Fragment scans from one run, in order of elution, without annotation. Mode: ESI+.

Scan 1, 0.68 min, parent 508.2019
85.026	3
97.028	3
103.054	6
107.050	6
113.071	3
115.035	4
120.080	91
121.085	5
121.915	3
129.024	3
145.051	5
147.068	3
149.059	9
151.067	3
163.060	3
166.086	100
167.089	11
213.041	3
216.058	3
237.077	2
238.012	3
246.932	3
261.024	3
272.062	3
279.080	3
282.895	4
365.108	7
388.965	3

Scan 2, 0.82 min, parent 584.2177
202.111	4
225.091	4
231.080	5
241.021	3
241.049	4
242.099	6
245.049	3
260.091	5
275.166	3
291.089	4
292.978	4
312.911	5
322.063	4
345.690	3
347.092	3
351.122	3
359.225	4
360.424	4
364.728	4
365.107	100
366.106	19
367.111	10
368.114	4
372.997	4
379.831	4
380.044	4
470.575	3
566.048	4

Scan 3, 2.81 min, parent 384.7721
84.083	31
85.105	20
102.088	27
107.047	14
133.827	13
134.975	16
142.047	14
145.050	36
147.116	12
166.157	16
172.990	12
184.132	13
188.026	14
189.074	19
202.109	100
209.148	12
211.021	20
244.953	13
250.025	13
257.728	15
276.110	13
278.971	15
324.969	14
330.125	12
334.724	17
342.140	13
383.064	13
384.767	12

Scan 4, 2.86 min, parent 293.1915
79.053	8
81.075	9
82.983	7
91.057	10
95.101	7
99.046	11
102.033	9
102.091	83
103.092	14
121.103	14
123.119	29
126.061	8
128.109	11
134.998	7
145.049	83
162.072	14
163.079	9
168.936	8
176.934	8
191.152	7
193.139	7
202.109	100
202.148	8
203.113	21
204.122	8
228.123	10
237.105	7
242.071	8

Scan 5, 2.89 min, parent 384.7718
81.068	8
84.087	8
95.092	7
102.091	100
102.977	7
103.095	7
123.118	47
128.105	8
145.052	17
149.023	7
166.159	11
174.996	8
184.165	7
193.135	7
198.992	8
202.108	54
204.068	7
228.123	14
228.153	7
234.177	12
241.144	7
249.978	10
280.075	7
281.227	7
284.187	13
302.196	9
324.215	11
341.953	7

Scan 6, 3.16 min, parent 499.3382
58.899	8
81.070	9
100.075	21
102.092	18
106.062	6
111.857	8
123.081	7
136.922	6
142.087	8
171.116	6
180.138	7
184.173	7
198.148	100
199.157	24
200.149	13
224.993	7
244.938	7
283.010	6
299.165	6
310.948	6
312.159	7
316.183	6
335.001	7
342.832	7
365.100	6
401.780	6
460.923	7
499.343	20

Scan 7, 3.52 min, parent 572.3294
86.098	13
110.070	35
178.134	20
183.150	100
184.149	14
207.089	17
208.083	13
211.145	45
235.080	17
252.111	19
252.158	11
273.142	12
282.180	18
294.182	11
308.187	18
308.692	11
309.187	11
366.210	17
379.172	19
413.729	23
448.234	11
448.288	12
478.294	18
478.847	11
500.256	16
519.271	15
519.330	17
520.262	14

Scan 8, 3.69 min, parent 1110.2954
96.040	9
129.102	12
138.053	14
171.081	13
175.071	10
183.152	29
197.130	10
204.089	16
211.144	15
219.115	11
228.169	10
257.046	10
268.173	11
285.194	12
286.175	100
287.180	18
348.152	12
385.246	15
419.161	9
511.242	9
574.331	9
578.536	12
616.666	11
680.678	9
744.844	10
774.355	9
828.409	9
938.671	9

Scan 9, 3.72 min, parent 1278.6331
129.053	12
138.058	63
144.065	13
159.091	12
168.071	16
204.085	47
274.095	13
366.136	34
511.249	17
512.200	12
569.227	12
836.916	12
846.367	13
858.414	21
859.434	15
859.954	12
900.020	12
1043.513	12
1084.168	12
1150.137	12
1169.077	11
1184.007	12
1231.222	13
1233.329	15
1237.151	14
1273.307	14
1275.323	14
1278.618	100

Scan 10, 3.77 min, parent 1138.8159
86.098	4
110.071	4
120.081	5
126.058	5
138.057	9
168.070	4
183.150	21
186.076	3
197.130	4
204.086	9
211.146	25
212.148	3
213.079	4
219.111	4
233.165	7
234.171	3
286.176	100
287.179	11
332.207	3
366.141	7
385.249	5
386.247	3
461.254	3
927.590	3
961.459	3
1009.746	4
1067.526	4
1138.822	3

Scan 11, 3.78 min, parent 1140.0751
117.074	6
126.056	12
138.055	17
168.065	10
169.137	9
183.152	24
186.074	8
187.081	6
189.127	14
204.088	24
205.094	7
211.149	18
212.148	10
258.154	6
261.158	11
286.176	100
287.179	23
333.201	8
366.139	16
385.242	10
512.203	6
686.412	5
789.397	6
868.698	6
1020.511	5
1067.253	5
1074.549	9
1138.574	8

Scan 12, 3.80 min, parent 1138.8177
113.076	14
126.055	16
138.056	31
168.067	14
169.073	22
183.148	41
186.075	33
189.126	25
195.110	13
197.109	13
204.088	85
205.087	19
211.148	27
212.147	15
213.087	18
285.836	12
286.176	100
302.173	15
361.104	13
366.139	36
385.254	15
417.392	13
426.321	14
480.127	13
512.199	13
724.441	13
834.071	15
887.641	14

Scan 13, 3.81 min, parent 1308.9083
126.056	28
136.078	13
138.055	100
138.092	10
144.066	13
168.064	61
186.076	22
204.086	65
205.093	10
274.096	12
286.178	21
366.140	76
367.142	16
371.735	10
512.200	29
513.198	9
569.228	14
658.245	9
731.290	15
776.985	12
804.396	10
1058.119	10
1079.683	11
1154.590	15
1222.095	11
1256.573	11
1304.676	10
1308.904	29

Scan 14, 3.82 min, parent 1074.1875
126.058	7
138.059	7
168.067	4
169.138	3
183.151	22
186.078	4
189.125	5
197.132	5
204.087	12
205.089	3
211.145	23
215.139	4
244.099	6
286.177	100
287.179	14
288.186	5
298.128	3
302.172	4
366.137	10
368.176	3
385.244	6
624.149	3
759.345	3
775.302	3
812.008	3
845.382	3
868.732	3
978.784	3

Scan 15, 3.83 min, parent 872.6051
86.099	8
87.060	7
87.099	7
102.053	14
125.076	7
129.068	7
129.102	22
157.134	49
158.140	12
183.150	26
184.155	12
185.131	19
189.122	15
211.145	35
244.093	27
286.176	100
287.179	9
288.181	7
401.242	8
421.757	7
428.209	11
522.295	11
649.329	7
680.310	10
714.390	8
735.386	7
777.745	8
823.474	7

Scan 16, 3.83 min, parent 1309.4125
96.043	6
126.056	14
138.056	67
139.058	25
144.066	12
168.067	49
168.088	15
186.075	39
187.082	10
197.052	8
201.067	6
204.088	95
205.091	8
274.095	9
366.140	100
367.143	26
368.144	6
479.120	7
512.200	11
525.268	6
542.964	6
569.216	17
934.364	6
1023.378	6
1024.248	6
1026.087	6
1050.697	7
1296.093	6

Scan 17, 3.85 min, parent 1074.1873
86.098	11
96.046	4
126.054	4
129.103	5
138.056	14
144.065	5
168.067	7
183.151	21
185.059	4
189.124	12
204.086	8
211.145	16
215.141	4
244.096	5
246.252	4
284.156	4
285.282	4
286.176	100
287.179	7
291.815	4
306.109	4
366.141	9
373.241	6
385.246	5
387.247	5
548.760	5
653.860	4
728.422	4

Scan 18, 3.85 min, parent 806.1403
88.977	20
99.060	20
102.057	25
127.098	22
133.058	25
136.079	16
181.058	18
183.149	47
186.085	19
189.129	17
211.144	66
213.100	18
218.896	22
225.094	21
242.161	18
244.093	32
268.171	20
274.099	20
286.174	100
287.176	22
310.108	17
349.117	19
477.539	22
499.257	21
512.198	18
558.269	19
701.791	17
796.365	22

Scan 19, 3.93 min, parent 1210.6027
96.044	21
98.065	12
126.055	37
136.075	16
138.055	100
139.055	15
144.066	12
168.066	49
169.068	21
186.080	24
189.126	21
204.087	87
211.148	28
261.118	12
274.096	17
286.175	53
293.107	11
366.140	76
367.139	11
368.147	17
385.236	17
512.195	17
731.269	10
867.402	10
943.925	10
952.936	12
1059.517	12
1068.530	15

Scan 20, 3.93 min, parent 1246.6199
96.041	11
98.059	11
126.055	19
127.038	11
131.146	8
136.076	27
138.055	92
144.066	26
155.027	8
167.034	15
168.066	91
186.075	60
204.088	82
205.088	19
211.142	12
274.096	11
286.175	28
299.138	14
366.140	100
367.145	20
385.217	8
512.198	9
555.237	8
557.258	9
624.313	9
731.282	16
976.760	9
988.438	14

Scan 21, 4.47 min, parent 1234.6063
91.052	7
96.044	21
120.082	7
126.056	15
126.076	7
136.075	15
138.056	100
139.059	7
144.068	15
168.067	46
186.076	37
187.079	16
188.074	20
197.045	12
204.088	81
205.094	8
233.132	9
239.170	8
274.094	12
299.141	11
316.129	11
332.164	10
366.140	81
367.143	15
512.199	7
528.180	10
569.220	9
612.374	7

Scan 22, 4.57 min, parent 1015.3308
136.077	81
138.057	36
143.118	38
168.067	31
169.135	60
183.150	60
197.130	100
198.133	32
204.088	44
205.117	50
211.145	36
214.155	54
226.121	43
230.118	31
280.167	48
298.176	32
325.189	44
340.165	31
351.206	34
396.224	62
426.237	41
467.247	33
519.273	38
572.327	43
589.022	31
622.390	38
843.480	31
934.523	39

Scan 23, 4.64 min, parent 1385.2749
96.040	16
120.082	37
126.056	29
129.104	29
130.065	18
136.076	99
138.056	100
139.053	15
144.069	14
159.092	28
167.034	15
168.068	44
173.091	14
186.078	32
204.088	94
226.120	22
240.130	16
274.093	19
277.158	16
366.140	35
399.199	15
466.209	16
722.079	17
757.391	15
1122.951	15
1335.093	16
1353.320	15
1372.201	15

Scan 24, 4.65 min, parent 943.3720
84.044	31
86.099	39
110.072	37
114.090	30
115.089	20
120.083	58
129.102	100
136.077	19
159.087	35
169.134	32
183.151	42
199.086	20
199.183	21
201.090	24
211.143	29
226.117	26
257.111	27
280.173	35
325.178	31
381.154	23
426.231	28
511.300	23
587.300	24
604.334	22
627.332	26
665.414	20
729.952	21
784.975	22

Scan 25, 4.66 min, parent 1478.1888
89.001	19
96.042	22
120.082	44
130.065	34
136.077	100
138.057	88
168.067	63
186.077	25
193.103	20
204.090	64
205.086	22
226.119	27
274.091	24
292.107	27
366.139	44
475.218	26
577.051	20
773.008	24
799.331	19
826.923	21
1150.442	24
1226.520	21
1270.969	21
1301.051	23
1438.730	20
1444.980	21
1467.297	19
1475.906	26

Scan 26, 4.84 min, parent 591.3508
105.068	9
107.076	7
109.938	7
110.073	7
117.074	9
129.017	8
133.093	6
155.084	6
157.018	9
177.116	5
191.085	6
205.103	5
205.961	6
233.133	14
277.333	10
278.145	7
278.192	100
279.193	30
283.036	8
305.118	8
334.917	7
367.017	6
386.852	6
386.985	7
433.832	6
459.051	6
475.105	5
499.901	7

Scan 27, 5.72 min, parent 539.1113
87.980	14
156.950	16
295.028	13
300.144	17
300.927	12
336.992	12
342.849	14
345.799	12
359.049	12
394.084	15
396.334	13
414.921	12
428.847	13
429.049	14
440.098	16
446.181	19
450.088	20
452.670	13
453.161	12
468.863	14
480.151	12
481.109	14
481.938	13
482.089	18
504.813	14
509.105	14
537.100	13
539.109	100

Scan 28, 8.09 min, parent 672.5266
88.979	14
89.061	24
116.108	11
131.059	12
133.086	100
144.101	12
177.115	42
179.128	11
184.076	59
188.100	14
197.081	11
205.106	11
206.909	10
207.132	10
239.151	11
262.920	11
283.177	11
309.285	12
353.211	16
358.886	12
441.246	10
459.285	18
460.285	17
474.347	10
504.770	10
510.984	11
645.045	10
672.517	17

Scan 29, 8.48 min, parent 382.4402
95.084	7
115.106	7
135.135	6
143.087	5
148.119	5
158.992	6
167.014	5
170.999	6
173.012	5
174.072	6
183.957	6
200.858	6
210.923	6
212.245	5
214.254	20
215.013	6
215.252	6
216.263	6
241.216	5
242.281	7
245.065	5
245.093	8
262.241	6
284.084	6
301.287	5
320.798	5
337.275	5
382.442	100

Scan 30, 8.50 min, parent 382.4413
81.066	6
103.062	8
117.091	6
125.094	7
133.975	10
165.126	9
173.006	7
176.987	6
184.886	8
186.226	7
193.122	9
197.009	6
212.239	7
213.242	7
214.257	18
238.770	6
242.093	6
269.136	7
271.135	6
272.929	8
292.801	7
314.263	7
314.890	6
324.329	6
334.830	8
335.208	6
363.177	6
382.445	100

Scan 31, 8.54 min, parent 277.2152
91.048	8
95.098	12
96.991	9
105.068	9
111.081	10
117.066	9
117.089	11
117.962	9
118.959	8
120.087	8
121.027	14
125.936	10
137.971	9
149.025	100
150.041	10
169.122	9
175.120	9
191.086	15
191.883	9
199.025	8
201.047	9
206.915	9
207.112	9
209.905	9
217.865	8
218.109	12
223.888	8
271.915	8

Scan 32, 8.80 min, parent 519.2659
88.979	9
117.092	5
158.966	7
181.089	5
182.896	6
184.895	5
186.032	6
186.947	6
191.104	5
195.028	5
200.111	6
201.088	7
251.053	6
287.989	5
298.356	6
301.154	7
301.222	9
307.116	9
308.116	10
358.125	5
363.174	22
364.171	6
398.109	5
411.169	6
419.233	5
441.253	7
480.989	5
519.265	100

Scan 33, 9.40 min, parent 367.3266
69.918	19
123.119	20
142.083	14
163.146	14
167.159	16
175.119	13
179.115	15
181.130	15
182.127	18
184.895	24
185.101	15
192.152	13
194.097	16
197.088	17
231.234	23
247.188	14
254.889	16
257.195	17
270.735	14
280.167	16
309.236	13
324.360	14
347.108	19
358.683	19
365.115	47
365.177	18
365.235	25
367.330	100

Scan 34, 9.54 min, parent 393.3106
47.972	4
90.980	4
99.049	4
105.073	5
121.033	12
122.101	4
136.127	4
145.021	4
148.964	4
149.029	100
149.066	3
150.033	12
157.113	4
167.037	5
174.996	8
184.079	3
184.897	4
190.905	3
203.181	4
205.129	5
213.164	3
226.968	4
241.207	4
264.274	4
373.212	4
391.176	4
391.230	3
393.307	10

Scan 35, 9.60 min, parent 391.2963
102.051	8
131.066	6
132.003	6
133.106	8
135.137	7
137.061	7
139.969	6
147.119	7
149.028	100
150.030	23
153.137	6
158.950	6
158.967	7
179.152	6
184.898	8
186.891	7
189.025	6
190.908	11
195.183	7
205.064	8
251.097	6
279.126	8
281.186	6
335.120	6
345.143	6
345.291	7
389.274	19
389.351	8

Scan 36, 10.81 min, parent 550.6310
80.950	11
90.978	12
108.087	11
123.053	8
158.971	10
166.999	9
175.808	12
177.012	18
179.150	12
206.988	11
213.012	16
217.089	10
221.117	8
233.114	8
283.266	15
298.356	19
299.291	9
299.353	12
301.157	10
339.357	11
344.234	9
367.164	9
495.221	9
517.491	9
523.196	10
547.288	12
547.357	9
550.631	100

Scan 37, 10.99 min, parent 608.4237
115.076	6
119.085	6
125.054	8
137.097	7
137.137	5
138.098	5
151.108	5
205.201	8
263.249	7
266.220	5
273.801	6
278.724	9
282.279	5
283.061	7
300.313	5
307.235	6
309.330	13
311.297	6
331.224	15
345.178	8
445.174	6
461.942	7
497.471	5
534.886	7
546.528	5
550.636	6
606.475	5
608.423	100

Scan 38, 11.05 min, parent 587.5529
123.044	7
132.054	12
158.965	12
167.928	8
169.056	8
179.073	8
209.106	10
319.228	10
331.135	8
332.232	10
374.125	8
381.194	8
398.815	8
403.713	8
409.424	12
418.244	8
425.134	9
428.222	9
439.263	10
491.362	12
531.334	7
541.485	7
551.303	7
571.319	7
580.908	9
582.860	7
585.477	9
587.550	100

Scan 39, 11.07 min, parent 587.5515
109.102	8
181.055	5
181.084	9
187.109	6
205.173	9
226.957	6
227.014	5
229.158	5
255.078	5
281.258	7
285.001	7
314.151	6
315.199	5
318.049	6
330.224	8
332.170	6
413.214	7
444.327	6
482.244	6
513.384	6
531.348	5
541.489	6
547.041	6
565.881	6
584.601	6
585.457	6
585.993	7
587.551	100

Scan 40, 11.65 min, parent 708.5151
128.154	3
133.093	3
165.093	3
291.230	3
308.976	2
327.243	2
335.264	3
341.785	3
373.239	4
383.144	8
439.205	33
440.207	5
495.268	100
496.272	37
496.341	4
497.279	8
551.330	94
552.176	2
552.333	33
553.334	11
555.343	2
607.393	70
608.397	28
608.486	3
609.400	12
663.456	58
664.461	31
665.469	10

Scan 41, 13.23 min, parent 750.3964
101.058	5
133.084	5
159.133	4
191.110	4
203.104	4
245.189	5
247.201	4
269.115	4
281.129	4
378.161	4
422.106	4
501.820	4
531.878	4
567.805	4
653.331	4
693.348	7
709.369	100
709.521	4
710.035	4
710.371	42
710.495	4
711.369	47
711.479	7
711.535	6
712.096	4
712.372	20
713.386	8
747.519	4

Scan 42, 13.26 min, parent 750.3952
117.053	3
117.089	3
145.089	3
247.207	3
292.225	3
293.225	3
300.028	3
410.333	3
521.468	3
536.384	4
561.307	3
567.417	3
595.271	3
666.588	3
681.886	3
693.340	5
694.340	4
695.339	4
703.540	3
709.368	100
710.373	45
711.369	67
712.372	22
713.371	5
716.054	3
741.381	3
748.495	3
750.392	4

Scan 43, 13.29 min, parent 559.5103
119.083	4
181.083	6
189.047	6
191.020	4
193.080	6
211.136	5
217.122	6
233.203	6
241.116	5
256.074	6
267.032	6
299.185	4
304.958	5
313.261	5
359.208	6
366.083	6
372.205	5
375.167	5
413.331	4
421.967	5
513.394	6
516.301	5
517.315	4
529.021	7
557.245	5
557.353	4
557.447	6
559.507	100

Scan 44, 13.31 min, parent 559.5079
50.955	4
89.060	4
115.072	6
139.094	4
148.981	6
174.996	4
205.154	5
208.117	4
211.006	5
214.133	5
254.093	4
255.848	4
258.976	4
269.070	4
288.151	4
310.166	4
349.131	4
355.046	4
365.098	4
366.094	4
421.233	4
428.909	4
444.800	4
511.273	4
526.806	5
542.178	4
542.256	5
559.509	100

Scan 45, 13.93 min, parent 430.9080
47.956	13
90.975	24
109.064	13
133.077	16
154.963	13
158.079	13
158.962	68
176.979	14
177.011	15
178.023	13
226.950	22
227.954	17
261.066	12
261.105	14
267.029	16
283.266	13
294.933	20
301.168	12
305.079	11
314.170	12
337.211	13
350.305	16
365.102	100
366.094	13
373.210	14
427.083	17
428.305	16
429.311	12

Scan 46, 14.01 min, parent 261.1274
74.985	9
77.037	11
90.977	10
105.070	9
110.034	9
119.083	8
123.041	9
133.065	6
135.075	8
136.086	9
148.090	11
161.096	13
162.118	9
164.106	8
174.064	7
176.102	7
178.118	11
179.104	11
183.092	10
184.100	7
189.090	7
200.148	7
220.163	7
245.158	7
246.156	10
248.130	8
259.124	7
261.128	100

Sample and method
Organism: Homo sapiens
Mass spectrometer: maXis
Study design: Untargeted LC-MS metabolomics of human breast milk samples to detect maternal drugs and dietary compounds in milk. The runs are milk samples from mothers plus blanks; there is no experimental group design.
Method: RPLC positive mode, maXis impact HD
Material: breast milk
Data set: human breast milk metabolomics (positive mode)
